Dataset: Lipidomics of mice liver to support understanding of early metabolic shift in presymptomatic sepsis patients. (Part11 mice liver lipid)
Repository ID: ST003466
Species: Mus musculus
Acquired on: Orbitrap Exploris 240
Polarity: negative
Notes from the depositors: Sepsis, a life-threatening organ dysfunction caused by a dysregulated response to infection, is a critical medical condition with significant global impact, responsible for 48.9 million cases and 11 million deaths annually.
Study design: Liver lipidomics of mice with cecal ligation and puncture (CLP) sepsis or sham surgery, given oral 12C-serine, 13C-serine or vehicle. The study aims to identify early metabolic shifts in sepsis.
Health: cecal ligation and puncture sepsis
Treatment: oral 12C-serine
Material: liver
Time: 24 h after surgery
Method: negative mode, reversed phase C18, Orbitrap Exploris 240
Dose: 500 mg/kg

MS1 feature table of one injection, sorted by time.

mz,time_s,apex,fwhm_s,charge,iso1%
630.802,34,8.9e4,4,-,-
562.815,34,8.8e4,3,-,-
500.844,34,8.8e4,4,-,-
750.801,34,8.3e4,2,-,-
384.935,34,7.9e4,3,-,-
666.840,34,7.8e4,3,-,-
782.752,34,7.7e4,3,-,-
568.832,34,7.7e4,3,-,-
728.811,34,7.7e4,4,-,-
896.735,34,7.7e4,3,-,-
646.777,34,7.4e4,3,-,-
714.764,34,7.2e4,3,-,-
416.882,34,7.1e4,3,-,-
280.908,34,7.0e4,3,-,-
652.792,34,6.5e4,3,-,-
592.836,35,1.5e5,5,-,-
326.905,35,1.4e5,5,-,-
410.866,35,1.3e5,4,-,-
660.824,35,1.2e5,5,-,-
478.853,35,1.1e5,4,-,-
676.798,35,1.1e5,5,-,-
744.785,35,9.1e4,4,-,-
828.747,35,7.3e4,4,-,-
692.772,35,7.1e4,4,-,-
456.862,35,1.6e5,7,-,-
524.849,35,1.4e5,7,-,-
608.811,35,9.2e4,5,-,-
258.917,36,7.8e4,5,-,-
540.824,36,7.6e4,5,-,-
722.794,36,7.0e4,7,-,-
334.939,36,6.5e4,10,-,-
272.959,37,2.0e5,11,1,30
586.820,37,9.1e4,9,-,-
225.008,38,6.8e4,3,-,-
225.025,38,6.6e4,3,-,-
342.992,39,1.7e5,3,-,-
329.927,39,1.4e5,3,-,-
299.935,39,1.3e5,3,-,-
375.932,39,9.8e4,4,-,-
365.904,39,8.9e4,3,-,-
290.934,39,8.7e4,24,-,-
224.028,39,7.4e4,4,-,-
367.901,39,6.5e4,3,-,-
282.010,39,1.9e5,3,-,-
283.006,39,1.4e5,3,-,-
289.906,39,7.4e4,3,-,-
215.869,39,6.7e4,7,-,-
533.312,41,2.5e5,5,1,37
297.047,42,2.0e5,5,1,29
205.840,42,9.9e4,6,-,-
403.946,43,1.3e5,3,-,-
293.046,43,7.5e4,3,-,-
420.250,44,3.4e5,3,-,-
374.245,44,2.8e5,3,-,-
638.833,44,1.6e5,24,-,-
248.900,44,1.6e5,25,-,-
289.938,44,1.3e5,20,-,-
654.807,44,9.8e4,16,-,-
616.839,44,9.1e4,19,-,-
430.860,44,8.8e4,8,-,-
241.056,45,4.0e5,3,-,-
502.859,45,3.5e5,24,-,-
530.042,45,2.5e5,3,-,-
384.950,45,2.4e5,4,-,-
398.039,45,2.4e5,4,-,-
400.944,45,2.4e5,3,-,-
201.071,45,2.2e5,4,-,-
339.056,45,2.2e5,3,-,-
338.984,45,2.1e5,4,-,-
397.944,45,2.0e5,3,-,-
529.166,45,2.0e5,3,-,-
353.013,45,1.9e5,3,-,-
418.894,45,1.9e5,25,-,-
486.881,45,1.9e5,12,-,-
632.816,45,1.9e5,18,-,-
203.074,45,1.9e5,4,-,-
381.986,45,1.8e5,4,-,-
554.869,45,1.6e5,6,-,-
370.044,45,1.5e5,5,-,-
677.222,45,1.4e5,3,-,-
576.039,45,1.3e5,3,-,-
398.943,45,1.3e5,5,-,-
446.845,45,1.3e5,6,-,-
378.951,45,1.2e5,4,-,-
576.802,45,1.1e5,5,-,-
451.969,45,1.1e5,5,-,-
424.911,45,1.1e5,17,-,-
305.927,45,1.0e5,14,-,-
684.826,45,9.7e4,6,-,-
381.950,45,8.6e4,3,-,-
433.964,45,3.5e5,4,1,30
371.957,45,2.6e5,5,-,-
431.026,45,2.5e5,4,-,-
328.956,45,2.2e5,5,-,-
225.008,45,2.0e5,3,-,-
508.875,45,2.0e5,27,-,-
377.947,45,1.8e5,5,-,-
456.992,45,1.7e5,3,-,-
536.035,45,1.7e5,3,-,-
297.153,45,1.6e5,6,-,-
399.944,45,1.6e5,4,-,-
378.857,45,1.6e5,8,-,-
549.090,45,1.5e5,5,-,-
278.908,45,1.4e5,21,-,-
356.924,45,1.3e5,20,-,-
369.080,45,1.3e5,5,-,-
227.496,45,1.2e5,3,-,-
417.960,45,1.1e5,3,-,-
548.852,45,9.8e4,10,-,-
510.990,45,8.9e4,6,-,-
234.761,45,8.6e4,18,-,-
330.953,45,8.3e4,5,-,-
518.833,45,7.6e4,16,-,-
396.959,46,3.9e5,4,-,-
368.006,46,2.2e5,5,-,-
367.918,46,2.0e5,5,-,-
447.058,46,1.5e5,5,-,-
344.999,46,1.0e5,4,-,-
394.039,46,1.0e5,5,-,-
641.298,46,9.8e4,4,-,-
568.014,46,9.7e4,3,-,-
508.815,46,9.3e4,17,-,-
565.263,46,7.2e4,5,-,-
294.893,46,7.1e4,5,-,-
328.881,46,7.0e4,8,-,-
423.016,47,2.8e5,5,-,-
570.846,47,2.7e5,25,-,-
386.930,47,1.7e5,5,-,-
265.148,47,1.4e5,5,-,-
328.034,47,1.3e5,5,-,-
700.803,47,1.1e5,24,-,-
564.830,47,9.5e4,23,-,-
359.021,47,8.4e4,5,-,-
440.828,47,6.4e4,22,-,-
230.766,47,7.0e4,11,-,-
586.820,48,7.3e4,14,-,-
373.039,49,3.6e5,4,-,-
409.930,49,1.3e5,3,1,19
232.764,49,1.2e5,20,-,-
451.016,49,1.1e5,3,-,-
419.959,49,8.4e4,3,-,-
415.086,49,6.7e4,3,-,-
459.040,50,1.5e5,8,1,35
568.268,50,1.2e5,3,1,32
325.996,50,1.1e5,3,-,-
327.993,50,7.4e4,4,-,-
336.025,50,7.2e4,3,-,-
619.288,52,1.8e5,3,1,28
479.030,52,1.4e5,3,-,-
313.078,52,1.4e5,4,-,-
441.937,52,1.3e5,3,-,-
473.054,52,1.2e5,3,1,39
396.001,52,1.2e5,3,-,-
497.955,52,1.1e5,3,-,-
470.978,52,9.6e4,3,-,-
401.052,52,8.7e4,3,-,-
445.977,52,8.7e4,3,-,-
421.227,52,8.1e4,5,-,-
445.059,52,6.5e4,3,-,-
388.155,53,3.0e5,3,1,34
586.315,53,1.4e5,4,-,-
706.821,54,6.7e4,14,-,-
423.927,54,2.6e5,3,1,23
443.985,54,1.7e5,3,1,22
297.047,54,9.7e4,5,-,-
387.037,54,8.1e4,3,-,-
498.262,55,1.2e5,3,-,-
211.010,55,7.3e4,3,-,-
210.012,55,6.9e4,3,-,-
205.840,56,1.4e5,13,-,-
217.866,56,6.9e4,12,-,-
562.315,56,3.0e5,4,1,29
207.837,56,1.4e5,22,-,-
224.027,57,1.3e5,4,-,-
396.000,57,7.5e4,9,-,-
479.029,58,1.1e5,4,1,32
401.052,58,7.2e4,4,-,-
475.034,58,6.9e4,3,-,-
483.311,58,6.4e4,3,-,-
474.262,58,1.6e5,4,-,-
810.275,59,2.7e5,3,1,38
602.302,59,1.8e5,3,-,-
664.292,59,1.7e5,3,1,39
872.246,59,1.6e5,3,-,-
878.262,59,1.5e5,3,-,-
748.305,59,1.2e5,4,-,-
940.233,59,8.6e4,4,-,-
726.311,59,8.5e4,4,-,-
800.248,59,7.6e4,3,-,-
748.246,59,7.5e4,4,-,-
552.309,60,1.3e5,5,-,-
728.300,60,9.0e4,4,-,-
670.289,60,8.5e4,3,-,-
826.249,60,7.1e4,3,-,-
644.229,61,7.6e4,3,-,-
507.975,61,6.7e4,3,-,-
640.247,62,3.9e5,3,1,26
718.288,62,3.5e5,4,1,30
660.254,62,1.6e5,3,-,-
784.194,62,1.6e5,3,-,-
